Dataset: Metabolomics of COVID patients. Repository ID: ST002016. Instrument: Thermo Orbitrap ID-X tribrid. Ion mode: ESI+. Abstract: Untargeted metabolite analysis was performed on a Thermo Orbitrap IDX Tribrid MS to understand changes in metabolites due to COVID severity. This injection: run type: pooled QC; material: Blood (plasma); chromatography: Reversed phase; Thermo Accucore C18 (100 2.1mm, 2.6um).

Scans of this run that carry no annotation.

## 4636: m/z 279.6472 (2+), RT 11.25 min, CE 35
# peak_mz;I(rel)
86.0966;600
104.1072;367
124.9999;507
138.5298;478
145.5375;324
157.5374;271
166.5429;304
184.0733;689
240.0995;999
279.6473;702
319.1944;372
337.2050;988
338.2084;260
351.2206;287

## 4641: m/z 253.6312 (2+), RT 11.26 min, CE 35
# peak_mz;I(rel)
86.0965;270
104.1070;634
112.9910;405
120.5191;340
129.5242;604
131.0018;281
138.5295;629
148.5320;604
157.5372;999
173.5357;248
184.0730;582
244.6258;256
253.6311;395
262.6360;227

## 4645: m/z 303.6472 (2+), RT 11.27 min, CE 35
# peak_mz;I(rel)
86.0964;325
91.0542;256
104.1069;518
112.9909;204
120.5189;127
124.9996;174
129.5242;268
148.5320;332
157.5373;271
184.0730;560
240.0993;373
294.6420;140
303.6470;999
367.1941;522

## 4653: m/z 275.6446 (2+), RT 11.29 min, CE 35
# peak_mz;I(rel)
81.0699;248
86.0964;512
104.1069;947
129.5242;999
138.5294;651
139.0065;220
150.5472;387
157.5369;470
158.0134;268
184.0731;465
224.6282;298
233.6344;273
240.0993;494
314.0295;347

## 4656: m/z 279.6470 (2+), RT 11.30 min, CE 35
# peak_mz;I(rel)
86.0966;529
104.1071;341
124.9998;441
138.5297;458
145.5373;346
157.5373;236
166.5426;287
184.0731;626
240.0993;976
279.6470;656
319.1941;370
337.2045;999
338.2079;220
351.2198;296

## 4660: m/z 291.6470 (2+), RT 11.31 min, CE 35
# peak_mz;I(rel)
86.0966;377
104.1072;771
124.9999;191
138.5297;525
145.5374;321
157.5374;369
164.5455;175
166.5428;319
184.0733;710
240.0995;309
254.6285;166
282.6420;255
291.6473;999
343.1942;484

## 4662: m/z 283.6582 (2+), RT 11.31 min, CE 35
# peak_mz;I(rel)
79.0546;153
81.0702;188
86.0967;198
91.0545;190
93.0702;149
104.1073;999
140.5438;310
148.5325;189
149.5489;749
157.5378;244
184.0737;275
267.1414;463
280.0807;343
283.6592;283

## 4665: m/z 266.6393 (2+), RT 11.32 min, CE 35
# peak_mz;I(rel)
81.0699;217
86.0965;205
95.0855;281
104.1069;580
112.9909;310
120.5189;243
129.5242;611
131.0014;239
138.5294;340
148.5319;611
157.5372;999
184.0730;576
257.6333;205
266.6389;652

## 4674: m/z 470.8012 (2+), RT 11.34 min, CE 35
# peak_mz;I(rel)
104.1071;108
148.5321;97
157.5374;126
184.0732;129
240.0993;73
254.6282;66
282.6418;79
291.6469;999
292.1485;207
296.0570;23
300.6521;31
343.1938;172
470.8006;25
479.1862;65

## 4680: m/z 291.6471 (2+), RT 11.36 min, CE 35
# peak_mz;I(rel)
86.0966;345
104.1071;642
124.9999;153
138.5298;404
145.5375;221
157.5374;253
166.5428;336
173.5506;154
184.0733;607
240.0995;264
254.6285;159
282.6421;240
291.6472;999
343.1942;396

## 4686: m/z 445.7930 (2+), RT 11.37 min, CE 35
# peak_mz;I(rel)
104.1071;135
148.5320;403
157.5373;523
184.0732;180
240.0993;124
257.6336;144
266.6390;999
267.1407;180
275.6447;235
323.2257;136
325.2316;130
341.2361;152
343.2418;180
445.7930;725

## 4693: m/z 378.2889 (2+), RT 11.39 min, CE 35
# peak_mz;I(rel)
112.0281;301
131.0016;211
149.0120;135
223.0489;214
245.1582;314
245.6599;118
315.1625;85
323.2256;337
324.2291;88
333.1730;124
341.2359;353
342.2393;88
378.2887;999
415.2726;116

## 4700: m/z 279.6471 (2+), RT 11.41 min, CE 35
# peak_mz;I(rel)
86.0966;343
104.1071;566
131.0017;186
138.5297;590
145.5374;382
157.5374;479
164.5453;236
166.5428;422
173.5506;221
184.0733;696
240.0995;301
270.6418;179
279.6472;999
337.2050;349

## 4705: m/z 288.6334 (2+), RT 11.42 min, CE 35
# peak_mz;I(rel)
81.0699;250
86.0965;462
95.0856;174
104.1070;773
124.9998;256
131.0002;157
149.5485;176
150.0495;171
150.5473;144
171.9930;235
184.0732;999
240.0996;505
256.0244;229
272.1604;160

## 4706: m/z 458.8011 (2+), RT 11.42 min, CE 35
# peak_mz;I(rel)
104.1071;71
148.5321;166
157.5374;225
161.0295;283
184.0732;114
240.0995;97
270.6418;76
279.6471;999
280.1488;413
280.6501;49
288.6525;48
319.1944;148
427.2903;360
458.8008;90

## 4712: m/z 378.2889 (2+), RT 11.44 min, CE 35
# peak_mz;I(rel)
112.0282;215
131.0017;65
149.0121;174
167.0228;59
223.0490;182
245.1584;230
245.6602;85
323.2260;55
341.2362;400
342.2395;100
355.2516;109
359.2465;126
378.2890;999
415.2729;122

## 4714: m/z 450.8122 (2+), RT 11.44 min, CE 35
# peak_mz;I(rel)
104.1070;193
140.5433;166
149.5484;814
240.0993;208
271.6581;336
303.2169;200
321.2272;190
341.3045;229
343.2689;163
361.2794;163
441.8066;269
442.3081;146
450.8119;999
502.3288;355

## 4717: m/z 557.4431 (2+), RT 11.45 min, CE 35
# peak_mz;I(rel)
112.0281;96
131.0016;68
223.0488;88
245.1582;175
245.6598;64
323.2256;134
324.2289;30
341.2358;131
341.3044;32
378.2887;999
378.7899;671
379.2911;105
415.2725;92
557.4429;30

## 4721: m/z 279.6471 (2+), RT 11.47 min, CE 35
# peak_mz;I(rel)
86.0966;320
104.1071;554
112.9911;307
120.5191;213
129.5244;553
131.0017;178
138.5297;286
148.5321;503
157.5374;748
184.0732;659
240.0995;266
270.6418;230
279.6472;999
319.1944;430

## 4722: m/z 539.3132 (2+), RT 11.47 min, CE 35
# peak_mz;I(rel)
104.1071;999
105.1104;54
184.0732;83
240.0995;54
319.1945;118
337.2737;60
455.1870;88
473.1977;76
502.3291;175
503.3322;71
509.7765;62
539.3133;809
974.5178;64
975.5212;52

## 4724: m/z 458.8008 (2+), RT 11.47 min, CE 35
# peak_mz;I(rel)
104.1071;82
157.5374;171
161.0295;395
164.5454;79
166.5429;122
184.0733;125
240.0995;107
270.6420;74
279.6472;999
280.1489;414
288.6526;88
337.2051;105
427.2905;512
458.8010;82

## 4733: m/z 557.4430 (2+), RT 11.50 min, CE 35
# peak_mz;I(rel)
112.0282;81
131.0017;61
223.0491;87
245.1585;181
245.6602;58
323.2260;128
324.2294;28
341.2363;121
341.3050;31
378.2895;999
378.7903;641
379.2913;115
415.2732;90
557.4435;29

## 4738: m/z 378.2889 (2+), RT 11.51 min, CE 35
# peak_mz;I(rel)
95.0857;200
112.0282;790
131.0016;785
149.0120;500
223.0489;625
245.1583;465
245.6600;747
323.2256;965
324.2290;773
341.2359;999
342.2392;853
379.7924;415
415.2728;305
416.2763;318

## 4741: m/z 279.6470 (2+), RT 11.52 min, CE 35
# peak_mz;I(rel)
86.0966;331
104.1071;601
112.9911;331
120.5191;204
129.5244;554
131.0017;164
138.5298;305
148.5321;580
157.5374;791
184.0733;636
240.0995;251
270.6419;209
279.6473;999
319.1945;405

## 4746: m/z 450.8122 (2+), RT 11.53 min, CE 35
# peak_mz;I(rel)
104.1069;246
140.5431;226
149.5483;887
240.0991;252
271.6581;342
280.0797;148
303.2166;211
321.2270;250
341.3044;250
343.2691;196
361.2794;198
441.8069;334
450.8120;999
502.3288;404

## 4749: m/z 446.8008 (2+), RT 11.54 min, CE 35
# peak_mz;I(rel)
129.5243;110
148.5320;151
157.5373;286
184.0731;330
240.0992;807
267.6467;224
295.1944;266
313.2047;392
323.2255;200
327.2186;216
341.2358;227
345.2287;220
446.8004;999
653.5009;142

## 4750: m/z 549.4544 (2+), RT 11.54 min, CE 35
# peak_mz;I(rel)
104.0394;49
109.1013;28
159.0502;24
207.0713;152
237.1695;166
237.6707;45
341.3044;75
343.2689;41
361.2793;43
370.2996;999
370.8009;378
399.2951;584
400.2975;123
455.3210;29

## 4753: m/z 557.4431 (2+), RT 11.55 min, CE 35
# peak_mz;I(rel)
112.0280;85
131.0016;55
223.0488;85
245.1582;181
245.6599;59
323.2256;127
324.2292;29
341.2360;123
341.3045;33
378.2889;999
378.7899;651
379.2910;112
415.2728;89
557.4431;29

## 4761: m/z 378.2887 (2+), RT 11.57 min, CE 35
# peak_mz;I(rel)
95.0856;206
112.0281;784
131.0015;782
149.0119;463
223.0487;669
245.1581;495
245.6597;589
323.2253;876
324.2286;651
341.2356;999
342.2389;829
379.7924;448
415.2723;294
416.2758;346

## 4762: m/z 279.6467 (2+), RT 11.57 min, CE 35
# peak_mz;I(rel)
86.0964;444
104.1069;659
112.9909;382
124.9996;288
129.5242;644
138.5295;371
148.5318;744
149.0230;349
150.0264;371
157.5371;946
184.0730;895
240.0991;553
279.6469;999
319.1942;474

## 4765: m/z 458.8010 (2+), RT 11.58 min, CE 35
# peak_mz;I(rel)
133.0346;50
143.0189;57
148.5320;102
157.5373;160
161.0294;817
184.0731;69
240.0993;67
270.6420;60
279.6470;682
280.1488;138
319.1943;85
341.3046;107
427.2901;999
458.8006;71

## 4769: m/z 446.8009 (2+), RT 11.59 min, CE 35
# peak_mz;I(rel)
148.5320;169
157.5372;289
181.0259;118
184.0731;333
240.0993;841
267.6469;236
295.1945;276
313.2047;397
323.2255;228
327.2187;158
341.2358;268
345.2288;152
446.8004;999
653.5007;115

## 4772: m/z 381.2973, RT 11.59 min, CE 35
# peak_mz;I(rel)
69.0700;475
81.0700;790
95.0856;817
109.1011;408
123.0416;945
123.0804;694
141.0342;833
167.0555;507
184.0729;999
187.0377;403
197.0785;648
237.1098;435
275.0038;570
295.1504;563

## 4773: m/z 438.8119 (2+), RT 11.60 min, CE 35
# peak_mz;I(rel)
104.1069;227
140.5432;179
149.5482;702
177.5615;197
184.0729;270
240.0990;699
341.3044;333
343.2687;176
371.2639;307
429.8065;546
430.3076;442
438.8118;999
478.3285;155
637.5245;198

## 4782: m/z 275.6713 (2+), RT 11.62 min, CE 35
# peak_mz;I(rel)
86.0965;138
95.0855;177
104.1069;481
130.5407;165
140.5433;366
149.5484;859
150.0493;148
158.5538;265
184.0730;396
224.0532;279
242.0636;999
280.0798;118
298.0898;191
333.2481;116

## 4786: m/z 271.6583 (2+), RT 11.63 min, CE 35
# peak_mz;I(rel)
81.0700;176
83.0857;166
84.9598;163
95.0855;298
104.1069;799
107.0853;171
109.1012;207
123.1167;153
140.5432;417
149.5484;999
158.5536;278
197.0117;228
271.6580;205
280.0794;398

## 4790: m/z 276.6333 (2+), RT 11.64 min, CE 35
# peak_mz;I(rel)
84.9599;687
86.0966;624
104.1071;935
129.5246;511
148.5321;631
149.0232;669
150.0492;519
150.5473;560
157.5375;694
184.0732;999
242.0636;602
243.0653;665
244.0610;542
260.6392;744

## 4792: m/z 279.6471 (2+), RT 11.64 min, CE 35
# peak_mz;I(rel)
86.0965;641
104.1070;710
124.9997;356
138.5295;900
145.5372;635
149.0231;417
150.0264;425
157.5372;597
166.5427;617
173.5505;397
184.0730;999
240.0994;826
279.6471;839
339.2203;659

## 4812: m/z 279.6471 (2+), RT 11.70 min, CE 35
# peak_mz;I(rel)
86.0964;530
104.1070;695
138.5296;714
145.5372;695
149.0231;604
150.0264;604
157.5372;485
164.5450;335
166.5426;683
184.0731;902
240.0993;766
279.6473;999
337.2050;406
339.2202;550

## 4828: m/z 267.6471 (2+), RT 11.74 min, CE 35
# peak_mz;I(rel)
86.0965;502
104.1070;931
112.9909;330
138.5294;999
145.5370;668
157.5370;570
158.0389;347
164.5451;305
166.5425;717
167.0443;533
173.5504;362
184.0730;962
277.1541;615
284.1617;411

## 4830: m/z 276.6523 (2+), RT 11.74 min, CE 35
# peak_mz;I(rel)
84.9596;882
104.1071;470
109.1013;414
115.4220;354
141.5432;354
149.0231;999
150.5471;394
151.0484;352
173.5372;493
199.0268;410
231.0539;356
235.1696;357
291.1550;364
337.0183;377

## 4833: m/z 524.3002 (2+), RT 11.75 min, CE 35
# peak_mz;I(rel)
104.1071;569
184.0732;999
254.9561;71
282.0037;154
314.0299;97
478.3289;372
479.3322;114
496.2330;209
496.3395;474
497.3428;170
524.2993;461
552.2592;399
553.2625;140
554.2559;143

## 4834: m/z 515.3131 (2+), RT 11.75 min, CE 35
# peak_mz;I(rel)
104.1068;999
105.1101;132
180.9568;46
184.0728;69
240.0990;44
313.2735;72
314.2769;51
478.3292;135
479.3326;140
486.2782;102
486.7796;57
516.8170;148
927.5228;85
928.5261;40

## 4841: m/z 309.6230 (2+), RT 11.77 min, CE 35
# peak_mz;I(rel)
81.0698;170
85.1011;160
86.0964;157
95.0855;315
104.1069;199
109.1010;140
240.0991;371
256.0239;259
258.0193;658
259.9986;222
314.0093;150
314.0298;363
315.0330;170
316.0250;999

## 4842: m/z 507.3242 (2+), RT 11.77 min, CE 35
# peak_mz;I(rel)
104.1070;999
105.1104;98
184.0732;86
195.0577;52
240.0994;89
313.2740;77
463.2849;61
478.3293;313
479.3328;201
480.2936;51
481.2962;67
498.8212;83
499.3206;84
508.8266;228

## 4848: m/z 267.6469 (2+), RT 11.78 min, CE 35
# peak_mz;I(rel)
104.1070;770
138.5296;897
145.5372;645
146.0388;397
149.0119;330
157.5371;492
158.0388;355
164.5449;385
166.5426;882
167.0444;447
173.5501;418
184.0730;999
277.1539;456
284.1617;373

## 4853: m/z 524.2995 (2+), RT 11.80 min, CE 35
# peak_mz;I(rel)
104.1068;606
184.0727;999
185.0762;130
282.0032;140
314.0293;74
478.3287;322
479.3319;96
496.2328;168
496.3391;447
497.3428;114
524.2991;393
552.2590;342
553.2624;126
554.2551;110

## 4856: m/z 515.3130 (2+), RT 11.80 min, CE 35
# peak_mz;I(rel)
104.1069;999
105.1102;130
184.0729;70
240.0990;43
313.2732;64
314.2766;46
478.3287;112
479.3324;124
486.2776;78
486.7795;53
516.8169;110
526.2974;35
927.5211;80
928.5242;41

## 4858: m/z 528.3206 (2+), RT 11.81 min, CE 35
# peak_mz;I(rel)
104.1068;999
105.1102;61
184.0729;83
240.0990;58
313.2732;40
475.2130;47
478.3289;101
498.7838;73
499.2858;74
504.3446;97
505.3476;43
528.3207;884
952.5336;68
953.5369;50

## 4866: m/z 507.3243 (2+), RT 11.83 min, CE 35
# peak_mz;I(rel)
104.1070;999
105.1103;92
184.0731;72
195.0576;54
240.0993;83
313.2735;73
342.6869;55
463.2851;58
478.3291;326
479.3324;182
481.2959;77
498.8206;68
499.3206;82
508.8262;224

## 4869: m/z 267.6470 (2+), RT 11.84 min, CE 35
# peak_mz;I(rel)
86.0964;291
104.1069;587
112.9909;422
120.5189;308
129.5242;636
131.0014;260
138.5294;403
148.5319;598
149.0335;343
157.5371;999
158.0389;595
184.0730;713
259.1431;370
277.1539;341

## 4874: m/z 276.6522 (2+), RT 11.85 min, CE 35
# peak_mz;I(rel)
84.5654;157
86.8249;168
104.4316;155
108.1384;199
124.2211;154
130.0558;170
149.0231;999
154.4448;166
171.6152;175
173.5361;318
181.9778;176
278.1908;358
279.6707;205
521.2963;171

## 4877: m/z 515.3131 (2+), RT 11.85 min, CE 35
# peak_mz;I(rel)
104.1070;999
105.1103;135
180.9571;47
184.0730;72
240.0992;43
313.2736;53
314.2773;39
449.1971;38
478.3290;130
479.3323;143
486.2778;90
486.7795;47
516.8172;133
927.5214;83

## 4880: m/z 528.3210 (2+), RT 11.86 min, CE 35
# peak_mz;I(rel)
104.1068;999
105.1101;62
184.0728;67
198.9674;41
240.0990;56
313.2733;40
475.2129;59
478.3289;102
498.7841;68
499.2858;72
504.3448;83
528.3212;865
952.5346;72
953.5386;51

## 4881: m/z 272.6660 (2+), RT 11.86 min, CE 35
# peak_mz;I(rel)
81.0699;174
86.0965;123
93.0700;123
95.0856;126
104.1069;873
121.1011;134
123.0804;116
130.5407;170
140.5433;445
149.5483;999
150.0495;262
158.5537;165
182.9900;125
280.0790;218

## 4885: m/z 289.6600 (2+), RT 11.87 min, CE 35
# peak_mz;I(rel)
81.0702;217
83.0858;182
86.0968;500
95.0859;226
104.1073;999
125.0001;228
149.5489;542
150.0498;418
150.5478;396
184.0737;460
240.1002;821
256.0249;265
273.1686;190
314.0309;314

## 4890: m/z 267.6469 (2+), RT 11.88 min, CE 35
# peak_mz;I(rel)
86.0964;250
104.1069;457
112.9909;371
120.5190;217
129.5242;600
131.0015;276
138.5294;371
148.5318;714
149.0335;310
157.5372;999
158.0389;359
184.0730;679
269.1725;200
277.1542;181

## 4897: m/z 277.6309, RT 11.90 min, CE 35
# peak_mz;I(rel)
57.0699;532
60.0808;564
75.8999;328
84.9596;999
97.0650;657
104.1069;448
123.9968;343
141.9773;427
149.0232;510
203.1053;414

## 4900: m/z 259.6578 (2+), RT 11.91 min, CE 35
# peak_mz;I(rel)
76.3956;325
103.9614;275
107.4039;337
123.0678;304
134.1952;336
138.4417;309
140.5327;291
163.7723;325
168.4321;333
203.0571;314
216.0406;999
246.0511;790

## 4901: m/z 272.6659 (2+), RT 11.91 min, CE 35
# peak_mz;I(rel)
81.0703;136
83.0858;125
93.0702;159
95.0858;226
104.1073;904
111.0807;138
121.1014;225
140.5437;499
149.5488;999
150.0494;145
158.5544;155
229.0498;128
240.1000;141
280.0804;185
